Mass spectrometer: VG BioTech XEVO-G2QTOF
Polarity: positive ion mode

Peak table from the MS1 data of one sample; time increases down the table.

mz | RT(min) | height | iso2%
171.152 | 9.09 | 1.4e2 | -
164.043 | 9.09 | 1.2e2 | -
195.994 | 9.09 | 1.2e2 | -
171.146 | 9.10 | 1.4e2 | -
648.220 | 9.10 | 1.4e2 | -
160.100 | 9.10 | 1.2e2 | -
112.515 | 9.10 | 1.2e2 | -
520.335 | 9.10 | 4.0e2 | -
148.056 | 9.11 | 1.3e2 | -
141.978 | 9.11 | 1.2e2 | -
281.254 | 9.11 | 1.3e2 | -
520.342 | 9.12 | 5.0e2 | -
156.991 | 9.12 | 1.7e2 | -
224.163 | 9.13 | 2.7e2 | -
295.223 | 9.13 | 1.4e2 | -
91.503 | 9.13 | 2.3e2 | -
149.929 | 9.13 | 1.3e2 | -
130.049 | 9.14 | 2.3e2 | -
527.191 | 9.14 | 1.3e2 | -
315.192 | 9.14 | 1.3e2 | -
381.082 | 9.14 | 1.2e2 | -
111.520 | 9.14 | 5.2e2 | -
158.961 | 9.14 | 2.4e2 | -
153.129 | 9.14 | 1.5e2 | -
256.918 | 9.14 | 1.3e2 | -
110.019 | 9.15 | 2.3e2 | -
648.203 | 9.15 | 1.4e2 | -
200.201 | 9.15 | 2.8e2 | -
213.184 | 9.15 | 1.5e2 | -
184.987 | 9.15 | 5.3e2 | -
190.957 | 9.18 | 1.9e2 | -
648.219 | 9.18 | 1.6e2 | -
297.248 | 9.18 | 1.4e2 | -
353.272 | 9.18 | 2.3e2 | -
223.988 | 9.18 | 1.9e2 | -
261.219 | 9.18 | 1.3e2 | -
355.097 | 9.18 | 1.3e2 | -
149.023 | 9.18 | 1.2e2 | -
255.234 | 9.19 | 2.2e2 | -
110.020 | 9.19 | 2.4e2 | -
251.139 | 9.19 | 2.2e2 | -
171.147 | 9.19 | 1.6e2 | -
353.265 | 9.20 | 3.6e2 | -
449.115 | 9.20 | 2.0e2 | -
255.229 | 9.20 | 1.9e2 | -
140.993 | 9.20 | 1.5e2 | -
151.038 | 9.20 | 1.3e2 | -
163.039 | 9.20 | 5.0e2 | -
140.999 | 9.20 | 1.8e2 | -
182.963 | 9.20 | 1.4e2 | -
131.533 | 9.21 | 2.1e2 | -
91.503 | 9.21 | 2.2e2 | -
311.259 | 9.21 | 1.2e2 | -
141.982 | 9.22 | 2.0e2 | -
227.199 | 9.22 | 1.3e2 | -
113.019 | 9.22 | 1.6e2 | -
156.988 | 9.22 | 1.9e2 | -
94.045 | 9.22 | 1.4e2 | -
140.995 | 9.23 | 3.0e2 | -
190.956 | 9.23 | 1.5e2 | -
251.199 | 9.24 | 1.2e2 | -
353.203 | 9.24 | 1.3e2 | -
190.961 | 9.24 | 1.2e2 | -
151.038 | 9.25 | 1.7e2 | -
186.983 | 9.25 | 3.5e2 | -
142.122 | 9.25 | 1.9e2 | -
279.232 | 9.25 | 1.9e2 | -
141.983 | 9.25 | 1.8e2 | -
176.091 | 9.25 | 1.5e2 | -
110.018 | 9.26 | 2.6e2 | -
160.097 | 9.26 | 1.4e2 | -
449.107 | 9.26 | 3.5e2 | -
149.930 | 9.26 | 1.5e2 | -
147.929 | 9.27 | 1.7e2 | -
281.241 | 9.27 | 1.6e2 | -
224.166 | 9.28 | 3.0e2 | -
158.959 | 9.28 | 2.1e2 | -
188.960 | 9.28 | 1.8e2 | -
142.127 | 9.28 | 1.4e2 | -
182.956 | 9.28 | 1.3e2 | -
114.018 | 9.28 | 1.2e2 | -
281.248 | 9.28 | 2.3e2 | -
297.238 | 9.28 | 2.0e2 | -
156.993 | 9.28 | 1.9e2 | -
648.205 | 9.28 | 1.6e2 | -
171.147 | 9.28 | 1.2e2 | -
148.063 | 9.28 | 1.2e2 | -
91.503 | 9.29 | 2.5e2 | -
141.980 | 9.29 | 1.3e2 | -
140.997 | 9.29 | 1.7e2 | -
171.152 | 9.29 | 1.4e2 | -
147.933 | 9.29 | 1.4e2 | -
102.034 | 9.29 | 1.3e2 | -
223.987 | 9.30 | 1.8e2 | -
130.046 | 9.30 | 1.8e2 | -
142.987 | 9.31 | 1.4e2 | -
110.019 | 9.31 | 2.1e2 | -
190.958 | 9.31 | 1.5e2 | -
115.963 | 9.31 | 1.4e2 | -
182.960 | 9.32 | 2.4e2 | -
156.988 | 9.32 | 1.7e2 | -
195.994 | 9.32 | 1.2e2 | -
186.981 | 9.32 | 3.5e2 | -
381.083 | 9.32 | 1.3e2 | -
311.257 | 9.32 | 1.4e2 | -
130.050 | 9.33 | 2.6e2 | -
90.505 | 9.35 | 4.8e2 | -
102.033 | 9.35 | 1.7e2 | -
94.044 | 9.35 | 1.4e2 | -
279.228 | 9.36 | 1.7e2 | -
160.097 | 9.36 | 1.3e2 | -
131.533 | 9.36 | 2.5e2 | -
176.093 | 9.36 | 1.7e2 | -
165.982 | 9.36 | 1.3e2 | -
163.039 | 9.37 | 5.5e2 | -
449.105 | 9.37 | 4.0e2 | -
90.508 | 9.37 | 2.6e2 | -
128.106 | 9.37 | 1.3e2 | -
381.079 | 9.37 | 1.3e2 | -
284.910 | 9.37 | 1.6e2 | -
255.232 | 9.38 | 2.2e2 | -
142.122 | 9.38 | 1.7e2 | -
648.207 | 9.38 | 1.5e2 | -
267.172 | 9.38 | 1.4e2 | -
190.953 | 9.38 | 1.3e2 | -
353.206 | 9.38 | 1.2e2 | -
224.163 | 9.38 | 3.4e2 | -
251.144 | 9.39 | 1.2e2 | -
355.107 | 9.39 | 1.6e2 | -
171.150 | 9.41 | 1.4e2 | -
110.020 | 9.41 | 1.8e2 | -
284.910 | 9.41 | 1.7e2 | -
188.956 | 9.42 | 1.6e2 | -
140.995 | 9.42 | 1.7e2 | -
224.163 | 9.42 | 2.9e2 | -
281.247 | 9.42 | 2.7e2 | -
355.102 | 9.42 | 2.1e2 | -
648.218 | 9.42 | 1.7e2 | -
186.980 | 9.43 | 3.2e2 | -
449.114 | 9.43 | 3.1e2 | -
160.097 | 9.43 | 1.9e2 | -
171.144 | 9.43 | 1.6e2 | -
279.230 | 9.44 | 4.0e2 | -
255.237 | 9.44 | 1.3e2 | -
149.930 | 9.44 | 1.2e2 | -
190.959 | 9.44 | 1.4e2 | -
176.091 | 9.45 | 1.6e2 | -
227.199 | 9.45 | 1.3e2 | -
255.232 | 9.46 | 2.5e2 | -
132.529 | 9.46 | 2.0e2 | -
449.097 | 9.46 | 2.0e2 | -
355.103 | 9.46 | 1.6e2 | -
140.994 | 9.46 | 1.6e2 | -
224.168 | 9.46 | 2.0e2 | -
151.033 | 9.46 | 1.2e2 | -
297.245 | 9.47 | 1.6e2 | -
279.233 | 9.47 | 1.8e2 | -
335.196 | 9.47 | 1.3e2 | -
163.038 | 9.48 | 5.2e2 | -
90.510 | 9.48 | 3.2e2 | -
449.108 | 9.48 | 3.1e2 | -
141.984 | 9.48 | 2.2e2 | -
102.034 | 9.48 | 1.7e2 | -
153.125 | 9.48 | 1.4e2 | -
188.960 | 9.48 | 2.0e2 | -
142.121 | 9.48 | 1.8e2 | -
160.095 | 9.48 | 1.3e2 | -
91.502 | 9.49 | 2.4e2 | -
355.098 | 9.49 | 1.7e2 | -
279.240 | 9.49 | 1.2e2 | -
130.047 | 9.49 | 2.0e2 | -
91.506 | 9.50 | 2.3e2 | -
147.076 | 9.50 | 1.4e2 | -
251.143 | 9.50 | 1.3e2 | -
279.229 | 9.50 | 2.6e2 | -
176.088 | 9.50 | 1.4e2 | -
128.106 | 9.50 | 1.2e2 | -
381.073 | 9.53 | 1.6e2 | -
131.537 | 9.53 | 1.6e2 | -
140.995 | 9.53 | 3.8e2 | -
90.506 | 9.54 | 4.7e2 | -
186.977 | 9.54 | 1.9e2 | -
156.991 | 9.54 | 2.1e2 | -
223.992 | 9.54 | 1.6e2 | -
142.123 | 9.54 | 1.6e2 | -
335.197 | 9.54 | 1.2e2 | -
255.235 | 9.55 | 2.5e2 | -
141.986 | 9.55 | 1.6e2 | -
178.987 | 9.55 | 1.2e2 | -
449.108 | 9.55 | 3.4e2 | -
224.163 | 9.55 | 3.1e2 | -
131.533 | 9.55 | 2.2e2 | -
139.987 | 9.56 | 4.6e2 | -
186.982 | 9.56 | 2.6e2 | -
140.991 | 9.56 | 2.0e2 | -
223.987 | 9.56 | 2.0e2 | -
130.051 | 9.56 | 1.4e2 | -
113.102 | 9.56 | 1.2e2 | -
101.071 | 9.56 | 1.2e2 | -
255.231 | 9.56 | 2.5e2 | -
